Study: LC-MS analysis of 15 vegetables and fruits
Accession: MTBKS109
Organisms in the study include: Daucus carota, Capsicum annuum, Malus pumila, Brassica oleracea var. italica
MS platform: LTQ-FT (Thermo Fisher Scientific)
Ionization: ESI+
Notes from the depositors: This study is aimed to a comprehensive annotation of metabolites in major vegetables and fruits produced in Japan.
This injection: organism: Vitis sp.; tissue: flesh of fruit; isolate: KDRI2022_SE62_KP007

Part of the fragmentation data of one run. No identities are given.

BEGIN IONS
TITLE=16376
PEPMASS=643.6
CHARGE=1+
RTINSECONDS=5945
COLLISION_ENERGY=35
251.2 4
311.2 6
335.5 15
336.5 22
337.3 7
356.3 4
381.5 4
417.3 5
419.3 7
459.4 8
512.3 4
523.1 41
557.7 4
566.4 3
580.6 5
608.2 7
622.7 4
626.2 39
627.2 100
643.7 16
END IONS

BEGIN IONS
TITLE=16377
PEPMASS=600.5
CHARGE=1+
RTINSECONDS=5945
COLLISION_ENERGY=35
264.9 3
301.0 7
309.2 5
415.3 12
479.2 7
495.4 3
539.3 4
582.6 13
583.3 100
END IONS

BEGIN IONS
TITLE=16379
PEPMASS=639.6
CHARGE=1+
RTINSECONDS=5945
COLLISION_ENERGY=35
187.1 7
188.1 7
205.1 7
265.2 9
282.3 89
333.5 18
371.3 9
372.5 18
373.4 12
388.1 7
389.2 46
390.3 31
406.7 16
407.8 25
591.1 9
592.4 8
594.8 100
605.4 14
612.5 8
621.5 29
622.6 57
623.4 13
END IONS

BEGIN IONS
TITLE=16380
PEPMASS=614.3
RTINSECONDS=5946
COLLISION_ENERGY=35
305.3 8
306.1 8
307.3 30
327.2 7
353.2 9
371.2 8
414.6 8
415.4 26
441.3 7
479.3 8
509.4 21
520.9 7
526.8 15
547.2 11
567.7 8
569.1 14
578.2 11
579.3 14
583.6 26
595.7 12
596.7 46
597.4 100
END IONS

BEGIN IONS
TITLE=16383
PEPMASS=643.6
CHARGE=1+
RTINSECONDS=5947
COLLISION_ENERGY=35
265.0 4
329.4 5
335.4 55
336.5 34
337.5 11
395.2 9
417.5 5
441.2 5
451.9 5
452.8 5
459.2 6
523.0 20
559.3 6
570.7 5
583.5 5
584.5 7
595.1 7
608.1 7
609.4 6
626.5 23
627.3 100
643.6 6
END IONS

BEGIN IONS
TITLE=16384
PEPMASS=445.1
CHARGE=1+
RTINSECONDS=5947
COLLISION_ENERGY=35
169.9 5
191.0 9
207.0 5
208.1 8
226.9 7
253.0 11
265.1 7
266.3 8
271.0 13
291.3 5
311.4 6
341.1 26
361.5 7
395.0 14
398.8 7
400.7 13
413.1 11
420.1 7
426.5 10
427.3 18
429.2 100
436.2 18
END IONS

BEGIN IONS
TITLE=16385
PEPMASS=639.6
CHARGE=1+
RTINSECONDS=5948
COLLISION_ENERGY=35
265.2 15
282.2 100
288.3 7
305.5 11
333.4 41
335.5 6
369.6 19
370.5 19
371.3 33
373.3 9
389.3 60
390.3 54
407.1 44
408.1 19
591.0 13
594.1 41
594.8 94
611.6 27
612.6 20
621.5 47
622.5 96
623.6 8
END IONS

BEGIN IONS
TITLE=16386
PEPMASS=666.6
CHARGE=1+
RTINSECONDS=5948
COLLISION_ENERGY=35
214.9 17
299.4 20
312.3 20
313.2 29
366.1 14
401.5 14
415.1 22
418.8 27
422.5 15
440.4 28
446.4 17
455.2 17
529.3 14
536.7 19
553.0 19
579.3 13
593.4 27
619.2 54
633.5 18
649.4 21
650.5 100
651.3 48
END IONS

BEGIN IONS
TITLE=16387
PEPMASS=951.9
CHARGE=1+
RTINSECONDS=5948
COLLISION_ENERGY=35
408.3 3
431.2 10
505.1 4
521.5 4
563.4 5
601.4 4
655.5 4
697.6 14
701.6 15
741.9 5
768.8 4
791.6 4
817.3 4
833.3 3
887.6 3
933.5 9
935.9 100
END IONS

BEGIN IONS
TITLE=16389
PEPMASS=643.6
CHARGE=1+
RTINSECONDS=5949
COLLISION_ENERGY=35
335.5 26
336.5 45
337.5 16
373.2 7
377.5 6
403.2 8
419.2 11
458.3 6
459.2 8
502.5 6
523.1 41
539.1 7
590.9 6
593.4 6
595.0 19
598.6 8
609.0 24
612.1 7
617.6 7
626.9 100
627.7 8
643.9 8
END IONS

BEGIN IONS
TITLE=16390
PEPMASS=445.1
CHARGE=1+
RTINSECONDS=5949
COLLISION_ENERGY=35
134.9 4
136.1 5
171.1 7
191.0 11
192.2 7
193.1 5
219.0 4
253.2 6
255.3 14
283.2 5
288.3 9
305.1 7
311.4 5
341.1 16
357.1 10
385.5 4
386.4 19
387.2 4
401.4 6
413.2 5
427.4 18
429.1 100
END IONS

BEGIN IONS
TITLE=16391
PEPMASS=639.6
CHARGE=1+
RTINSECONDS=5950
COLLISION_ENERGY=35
191.0 8
247.2 11
282.3 100
310.2 10
333.4 17
335.6 11
369.3 10
371.1 9
372.3 26
385.2 11
387.2 8
389.3 35
390.2 53
391.0 12
406.9 41
408.1 36
436.7 8
594.6 96
611.8 46
612.7 30
621.5 42
622.7 81
END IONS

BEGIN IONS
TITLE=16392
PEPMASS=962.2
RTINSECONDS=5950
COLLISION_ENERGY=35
327.1 32
328.6 20
340.3 40
366.4 62
379.3 21
441.0 43
453.3 100
457.4 23
627.3 31
643.9 25
672.5 17
749.9 49
784.0 62
803.7 18
845.2 23
887.4 31
891.6 43
901.5 25
903.4 39
907.0 41
907.7 22
943.7 44
END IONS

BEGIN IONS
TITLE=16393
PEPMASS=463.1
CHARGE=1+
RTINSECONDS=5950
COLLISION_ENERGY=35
192.3 14
195.2 35
207.3 34
232.2 17
265.2 16
267.3 14
275.3 16
278.4 19
287.3 52
293.1 20
301.3 36
309.2 20
321.0 14
361.3 30
363.2 26
374.1 15
399.5 15
403.4 25
404.6 16
426.6 14
444.5 49
445.4 100
END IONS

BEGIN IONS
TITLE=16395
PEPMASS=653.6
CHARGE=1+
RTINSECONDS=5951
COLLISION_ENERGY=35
201.1 15
215.0 11
219.0 15
229.0 8
355.3 10
371.1 12
373.1 13
383.4 37
389.3 12
401.1 19
439.6 9
443.3 10
447.2 8
467.5 8
469.6 8
599.6 30
607.2 11
617.4 10
625.6 10
634.8 21
635.6 100
636.5 8
END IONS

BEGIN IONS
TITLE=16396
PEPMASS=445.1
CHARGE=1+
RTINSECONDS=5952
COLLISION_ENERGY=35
139.0 7
191.1 7
192.0 11
193.0 11
245.4 11
255.2 21
256.2 7
271.1 12
273.0 7
285.1 7
341.2 16
347.6 12
351.5 7
370.8 11
371.8 10
389.6 7
399.4 23
401.9 11
426.3 14
427.4 54
429.1 100
444.7 15
END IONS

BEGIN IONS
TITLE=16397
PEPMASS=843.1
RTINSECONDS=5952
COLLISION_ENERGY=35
253.0 26
255.3 32
301.0 36
335.3 41
535.2 43
589.3 85
597.6 49
603.5 50
657.7 29
671.6 63
675.6 33
679.5 26
713.0 28
719.1 51
722.8 31
769.3 65
775.7 32
789.5 40
806.6 100
825.4 87
833.6 41
842.8 58
END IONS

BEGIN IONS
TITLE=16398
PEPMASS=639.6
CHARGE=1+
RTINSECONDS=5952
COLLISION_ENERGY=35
265.5 9
282.2 40
283.3 26
333.6 20
335.4 20
389.4 23
390.3 21
391.4 16
393.5 13
397.2 10
406.9 19
407.9 8
409.3 13
514.6 8
523.8 8
567.5 10
595.6 100
605.4 13
612.7 8
622.6 33
623.7 38
624.7 10
END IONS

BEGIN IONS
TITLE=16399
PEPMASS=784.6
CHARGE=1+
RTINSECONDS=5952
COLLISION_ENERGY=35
313.8 24
318.9 15
328.9 34
349.5 17
364.2 31
403.6 15
406.3 18
465.4 26
484.3 17
519.2 21
531.2 33
582.6 22
607.1 38
632.3 38
695.5 14
722.6 20
730.2 19
731.1 27
735.6 35
751.7 20
766.1 97
767.1 100
END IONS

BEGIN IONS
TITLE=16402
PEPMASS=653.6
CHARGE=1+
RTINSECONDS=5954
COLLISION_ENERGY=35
187.0 6
201.0 15
215.1 6
301.3 7
311.4 7
357.3 8
369.5 15
371.3 7
383.3 46
387.4 8
389.3 11
401.0 22
403.4 11
439.3 14
441.2 7
443.6 6
465.8 6
470.8 7
579.3 11
617.4 8
635.4 100
636.6 12
END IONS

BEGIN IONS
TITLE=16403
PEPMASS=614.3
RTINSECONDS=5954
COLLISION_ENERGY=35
190.2 5
221.0 12
264.7 6
265.3 5
270.7 6
306.0 7
307.4 24
323.3 5
327.0 6
365.9 5
375.0 8
408.0 5
415.5 20
451.1 8
482.4 6
522.8 6
563.5 5
567.5 12
568.5 7
583.3 15
595.9 35
597.3 100
END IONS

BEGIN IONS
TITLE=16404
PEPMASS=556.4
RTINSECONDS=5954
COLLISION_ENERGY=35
265.1 4
300.8 3
371.2 10
451.3 3
495.2 5
520.9 5
538.7 22
539.4 100
END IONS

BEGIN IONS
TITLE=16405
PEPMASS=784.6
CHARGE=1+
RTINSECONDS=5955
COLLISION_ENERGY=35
255.0 59
291.2 52
340.0 37
345.4 57
365.3 40
373.4 37
421.5 37
435.3 41
485.4 94
504.2 42
535.4 83
536.8 85
543.9 43
603.6 69
640.9 58
710.5 77
722.5 48
731.6 82
765.8 96
766.8 43
767.7 100
768.5 45
END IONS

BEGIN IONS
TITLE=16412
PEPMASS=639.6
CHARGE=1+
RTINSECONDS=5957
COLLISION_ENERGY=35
282.2 69
283.4 63
333.5 63
335.3 79
370.8 11
373.5 15
387.3 13
389.6 11
390.3 28
391.3 30
408.0 15
485.3 11
553.4 12
574.6 11
594.8 14
595.7 100
610.2 11
612.4 21
613.4 18
622.0 14
622.8 15
623.6 76
END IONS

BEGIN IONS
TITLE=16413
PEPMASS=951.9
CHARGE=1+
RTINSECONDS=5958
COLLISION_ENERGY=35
289.3 6
297.0 6
311.4 3
329.6 4
377.1 10
431.1 10
433.6 4
449.1 5
475.4 4
568.4 6
575.4 4
683.5 19
697.6 11
735.1 5
755.6 4
771.2 6
796.2 5
827.7 7
859.2 4
887.5 3
933.1 4
935.9 100
END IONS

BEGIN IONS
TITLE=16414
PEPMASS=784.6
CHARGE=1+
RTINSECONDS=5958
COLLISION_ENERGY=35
236.3 47
283.5 35
298.7 44
329.0 49
333.4 33
404.5 35
439.8 37
441.2 30
463.6 39
501.7 36
507.6 38
561.7 65
583.6 33
654.7 32
697.8 38
698.9 31
708.5 43
731.2 73
740.0 32
750.2 35
765.4 30
766.7 100
END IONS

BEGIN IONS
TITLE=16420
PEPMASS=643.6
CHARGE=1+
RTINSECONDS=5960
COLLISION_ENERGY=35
308.4 6
333.4 3
335.4 100
336.5 14
365.3 4
375.2 3
513.2 3
539.0 5
552.1 4
555.7 5
569.1 4
580.3 3
585.9 4
598.7 4
601.8 4
607.1 4
612.4 3
625.5 33
643.8 10
END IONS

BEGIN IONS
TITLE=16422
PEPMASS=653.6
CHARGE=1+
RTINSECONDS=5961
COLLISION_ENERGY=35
219.1 7
265.3 7
327.2 15
333.5 8
345.3 6
371.1 11
381.2 7
383.2 52
389.1 6
401.1 16
439.3 28
443.4 10
453.2 10
455.5 10
539.6 6
596.3 7
599.7 8
607.6 10
619.3 6
634.4 11
635.5 100
636.9 9
END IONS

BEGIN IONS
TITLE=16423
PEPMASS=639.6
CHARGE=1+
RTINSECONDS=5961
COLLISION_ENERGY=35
207.2 16
282.3 85
283.3 46
308.1 12
311.2 16
333.5 21
335.4 64
389.3 13
390.3 31
391.2 28
407.1 14
408.0 16
409.1 17
507.8 12
509.4 17
553.6 14
567.5 12
582.0 12
595.6 100
613.7 33
622.6 47
623.5 53
END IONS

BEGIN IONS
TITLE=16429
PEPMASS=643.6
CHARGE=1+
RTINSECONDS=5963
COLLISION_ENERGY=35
265.1 5
282.3 5
283.4 7
327.3 5
335.5 100
336.5 18
337.4 6
391.3 8
398.5 5
439.4 5
533.5 7
555.6 6
567.6 10
583.7 15
597.8 7
607.4 7
608.0 6
612.2 8
615.4 6
625.2 28
626.0 5
643.7 9
END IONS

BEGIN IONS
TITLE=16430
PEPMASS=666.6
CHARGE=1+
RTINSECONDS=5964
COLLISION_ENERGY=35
272.0 14
274.7 13
287.4 14
334.7 14
349.4 16
367.1 14
389.5 29
397.6 13
475.4 15
476.5 10
525.5 12
535.3 13
537.4 11
567.5 40
579.5 12
581.6 10
602.6 12
609.6 10
618.1 22
621.3 19
623.6 12
649.4 100
END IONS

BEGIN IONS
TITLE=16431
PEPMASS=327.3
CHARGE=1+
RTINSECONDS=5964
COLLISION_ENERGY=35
250.3 4
282.2 100
310.3 37
END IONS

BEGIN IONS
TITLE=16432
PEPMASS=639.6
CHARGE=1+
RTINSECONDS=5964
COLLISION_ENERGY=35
217.0 5
283.5 4
295.2 3
311.3 4
369.4 10
371.3 26
372.9 5
387.0 23
389.3 74
407.0 46
426.2 4
457.2 4
491.1 5
545.0 3
551.4 9
553.5 4
565.3 6
590.5 8
595.4 4
609.5 5
611.5 21
621.5 100
END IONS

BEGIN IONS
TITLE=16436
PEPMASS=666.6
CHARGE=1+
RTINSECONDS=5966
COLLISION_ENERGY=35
211.3 15
278.0 12
309.2 17
311.5 11
336.0 13
390.2 21
430.1 11
526.3 11
536.3 14
565.0 11
582.0 14
585.7 11
592.5 11
599.6 12
603.6 12
620.6 18
624.7 14
630.6 32
634.4 13
642.8 13
648.5 100
649.2 61
END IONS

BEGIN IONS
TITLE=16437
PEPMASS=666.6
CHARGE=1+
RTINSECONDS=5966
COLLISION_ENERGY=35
251.4 33
283.3 45
349.5 31
362.7 43
365.4 49
389.2 59
406.9 30
417.4 25
445.4 29
469.3 26
581.6 45
583.1 64
593.4 26
605.4 65
608.9 39
611.0 29
616.2 26
630.9 33
635.5 25
648.6 100
649.6 94
650.5 71
END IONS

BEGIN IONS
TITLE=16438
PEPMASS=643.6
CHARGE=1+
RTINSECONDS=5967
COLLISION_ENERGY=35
239.2 4
308.2 4
329.3 3
335.4 100
336.4 38
372.0 5
421.5 8
441.3 4
479.5 6
493.9 5
523.4 3
527.2 4
558.8 8
573.1 4
585.6 9
597.5 10
607.4 6
612.2 3
614.4 6
625.4 35
626.4 8
643.6 20
END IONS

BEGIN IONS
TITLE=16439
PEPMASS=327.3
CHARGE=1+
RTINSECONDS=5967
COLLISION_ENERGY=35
282.3 100
309.4 4
310.3 29
END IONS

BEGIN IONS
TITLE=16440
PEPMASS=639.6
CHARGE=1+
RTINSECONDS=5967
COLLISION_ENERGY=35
205.0 5
249.3 4
251.1 5
343.5 4
350.9 4
369.4 11
371.2 21
373.3 7
387.2 8
389.3 100
406.9 62
417.3 4
419.3 9
445.1 4
483.2 4
563.1 6
579.4 4
593.7 4
603.9 7
611.5 43
621.5 85
622.3 6
END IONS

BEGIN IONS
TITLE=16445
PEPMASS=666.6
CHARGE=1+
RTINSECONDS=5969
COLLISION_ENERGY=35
263.1 52
311.4 49
325.4 48
373.3 61
397.2 38
399.0 51
415.3 65
417.1 30
437.2 65
453.5 33
493.0 32
499.5 45
559.6 30
563.7 42
581.3 33
582.9 75
621.3 53
623.6 44
635.4 33
649.1 100
649.9 67
651.2 33
END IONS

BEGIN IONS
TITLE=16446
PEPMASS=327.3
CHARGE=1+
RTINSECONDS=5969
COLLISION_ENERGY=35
250.1 3
282.3 100
310.3 40
END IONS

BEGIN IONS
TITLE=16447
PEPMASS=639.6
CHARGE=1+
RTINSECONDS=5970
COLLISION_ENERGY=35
189.0 6
249.2 4
254.2 4
255.1 6
311.3 5
329.1 6
369.3 10
371.2 40
387.1 19
388.6 7
389.4 87
406.3 16
407.0 40
430.2 7
523.4 4
551.4 7
593.1 9
604.2 4
611.6 42
621.5 100
622.6 6
625.4 4
END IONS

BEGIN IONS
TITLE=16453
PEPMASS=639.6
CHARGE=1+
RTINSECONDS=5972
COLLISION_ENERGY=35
190.9 5
264.7 5
282.3 94
333.4 17
369.4 9
371.4 14
376.2 5
389.2 27
390.3 23
406.3 8
407.0 26
408.2 5
525.6 6
569.5 10
594.7 100
604.3 5
605.3 11
609.4 5
611.6 8
612.5 13
621.6 24
622.6 36
END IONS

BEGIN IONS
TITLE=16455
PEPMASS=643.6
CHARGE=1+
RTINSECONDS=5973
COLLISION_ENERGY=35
215.2 8
273.3 13
280.5 8
284.3 9
308.6 30
335.0 26
335.7 30
336.6 60
337.5 19
351.2 10
355.4 17
411.2 11
481.4 7
523.1 30
542.6 12
559.5 9
567.9 9
569.2 9
577.1 10
598.5 10
626.3 100
627.3 84
END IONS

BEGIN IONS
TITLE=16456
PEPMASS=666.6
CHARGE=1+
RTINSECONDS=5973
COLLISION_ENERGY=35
310.4 29
369.1 34
389.0 38
407.1 22
412.4 19
429.5 19
447.2 15
499.0 16
509.4 24
555.2 24
564.6 23
579.3 23
581.7 17
594.4 48
603.3 19
615.4 50
622.4 54
633.0 27
633.6 35
637.4 16
649.6 26
650.4 100
END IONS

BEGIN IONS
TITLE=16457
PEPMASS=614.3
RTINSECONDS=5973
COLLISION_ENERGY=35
221.1 10
237.3 12
287.0 9
306.7 9
307.5 26
308.4 16
323.0 10
381.1 13
415.2 17
463.5 9
479.1 19
509.6 10
553.3 12
554.0 9
565.2 9
567.6 22
573.0 13
583.2 15
595.7 23
596.9 100
597.6 54
604.5 10
END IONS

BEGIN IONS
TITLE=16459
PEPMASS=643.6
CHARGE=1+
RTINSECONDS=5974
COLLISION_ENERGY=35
294.2 15
307.3 10
335.4 100
336.5 100
337.4 22
429.0 12
430.8 11
450.0 21
459.3 26
490.7 14
496.2 17
500.3 13
523.2 36
577.1 12
588.5 17
590.9 25
597.8 16
609.2 20
626.3 46
626.9 92
628.7 13
643.6 34
END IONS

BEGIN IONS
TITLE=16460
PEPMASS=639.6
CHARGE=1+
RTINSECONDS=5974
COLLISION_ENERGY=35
282.3 83
325.4 5
333.5 12
369.4 12
370.5 6
371.5 13
372.4 10
388.3 6
389.4 35
390.2 25
391.2 7
406.7 22
407.8 11
475.0 5
577.2 5
591.3 8
594.7 100
605.1 6
611.6 7
612.6 9
621.5 32
622.6 35
END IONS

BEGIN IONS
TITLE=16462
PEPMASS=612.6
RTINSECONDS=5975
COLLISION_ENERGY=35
183.1 17
270.4 13
305.4 37
323.4 14
351.6 25
365.5 19
379.6 16
410.0 13
441.5 16
477.2 15
507.0 13
538.6 17
545.0 20
549.3 15
551.4 13
563.3 30
567.7 35
578.9 18
580.4 38
593.9 22
594.6 100
595.5 86
END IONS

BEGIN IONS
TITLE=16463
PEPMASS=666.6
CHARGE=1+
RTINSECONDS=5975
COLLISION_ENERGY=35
229.1 24
281.0 22
310.7 19
311.8 37
379.9 20
389.6 19
421.9 23
445.3 23
451.2 30
461.5 19
489.2 31
580.5 28
594.3 40
601.3 31
608.2 22
623.3 31
632.8 67
633.6 31
637.2 26
650.5 100
651.2 20
652.0 29
END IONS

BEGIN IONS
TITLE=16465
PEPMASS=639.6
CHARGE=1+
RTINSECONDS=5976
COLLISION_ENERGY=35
187.0 5
257.0 4
265.3 6
282.3 100
333.3 13
369.2 6
371.4 21
372.3 11
373.3 7
389.2 42
390.3 37
406.8 11
407.9 14
423.3 5
479.1 7
565.1 5
573.2 6
594.7 91
611.5 12
612.6 18
621.6 33
622.5 49
END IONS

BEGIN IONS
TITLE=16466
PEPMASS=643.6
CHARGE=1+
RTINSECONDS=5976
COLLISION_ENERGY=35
265.3 18
283.4 15
335.3 71
336.6 30
426.2 12
441.4 24
459.3 20
481.3 11
489.1 13
513.5 15
523.2 30
535.3 12
548.8 11
569.1 11
586.2 20
594.7 13
598.0 13
608.6 15
625.9 26
626.6 34
627.4 100
643.9 13
END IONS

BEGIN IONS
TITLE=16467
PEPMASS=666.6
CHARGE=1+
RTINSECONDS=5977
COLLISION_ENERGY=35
338.4 46
359.6 41
418.3 71
423.2 38
434.0 37
437.5 36
522.9 42
526.8 32
533.3 49
538.6 61
548.7 39
552.2 36
579.6 39
598.5 42
613.2 32
619.2 83
627.5 42
632.1 38
633.3 86
650.0 61
650.6 100
651.4 43
END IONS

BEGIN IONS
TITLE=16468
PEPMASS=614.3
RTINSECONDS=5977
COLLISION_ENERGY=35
193.1 8
271.2 8
285.1 8
306.4 14
307.4 23
329.0 7
333.5 9
361.2 11
382.3 9
415.2 36
436.8 8
510.3 8
535.2 11
554.7 15
565.1 7
567.6 7
572.4 7
578.3 8
582.8 11
595.6 20
596.7 34
597.5 100
END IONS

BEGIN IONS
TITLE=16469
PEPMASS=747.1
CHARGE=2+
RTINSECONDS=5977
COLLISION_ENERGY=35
281.3 10
326.1 8
351.2 9
356.7 9
369.0 7
379.5 7
396.6 10
467.3 9
485.3 8
492.4 10
532.3 12
547.2 12
553.1 7
578.2 7
589.6 7
628.3 7
637.2 9
639.2 6
661.2 10
689.6 12
711.1 13
729.1 100
END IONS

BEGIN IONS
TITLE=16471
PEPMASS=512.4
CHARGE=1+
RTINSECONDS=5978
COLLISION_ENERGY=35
301.2 3
327.1 4
495.2 100
END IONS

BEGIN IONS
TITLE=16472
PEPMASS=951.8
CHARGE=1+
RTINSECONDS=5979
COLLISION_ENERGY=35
373.6 3
419.5 4
431.2 4
433.1 4
493.5 4
555.4 6
570.9 4
697.6 3
701.2 7
731.2 3
751.6 3
863.4 11
877.7 3
893.9 4
905.4 3
933.0 6
935.8 100
END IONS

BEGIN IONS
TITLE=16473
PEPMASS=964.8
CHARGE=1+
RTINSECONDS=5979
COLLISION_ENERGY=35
309.5 100
341.0 11
445.1 11
485.3 20
497.5 16
554.3 36
587.7 12
601.2 21
627.8 8
647.5 16
681.5 18
686.5 17
701.4 9
709.2 15
710.7 21
712.1 21
806.4 19
817.6 22
851.8 16
884.8 9
918.1 14
946.4 14
END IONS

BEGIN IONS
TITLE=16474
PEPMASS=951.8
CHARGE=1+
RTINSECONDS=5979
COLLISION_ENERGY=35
275.1 5
329.0 5
431.3 22
433.2 7
448.4 8
449.6 6
465.2 4
489.1 5
492.3 4
653.7 7
684.4 9
698.8 15
701.0 10
702.1 10
807.7 5
828.1 7
885.9 5
916.6 6
934.9 22
935.9 75
936.7 100
937.4 8
END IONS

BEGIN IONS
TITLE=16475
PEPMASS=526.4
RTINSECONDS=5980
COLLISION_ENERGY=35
177.1 5
274.4 6
301.0 5
327.2 20
422.4 4
447.5 3
477.3 5
481.5 3
495.3 56
508.6 17
509.4 100
END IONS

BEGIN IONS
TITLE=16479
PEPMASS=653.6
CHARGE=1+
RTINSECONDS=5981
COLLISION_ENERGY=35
201.1 5
204.8 9
265.4 5
285.3 5
293.3 5
323.6 9
355.2 5
369.2 6
371.4 7
383.3 31
389.3 15
401.1 9
407.0 7
439.4 9
544.8 6
599.8 6
604.0 7
611.9 5
619.3 7
635.4 100
636.4 5
643.9 5
END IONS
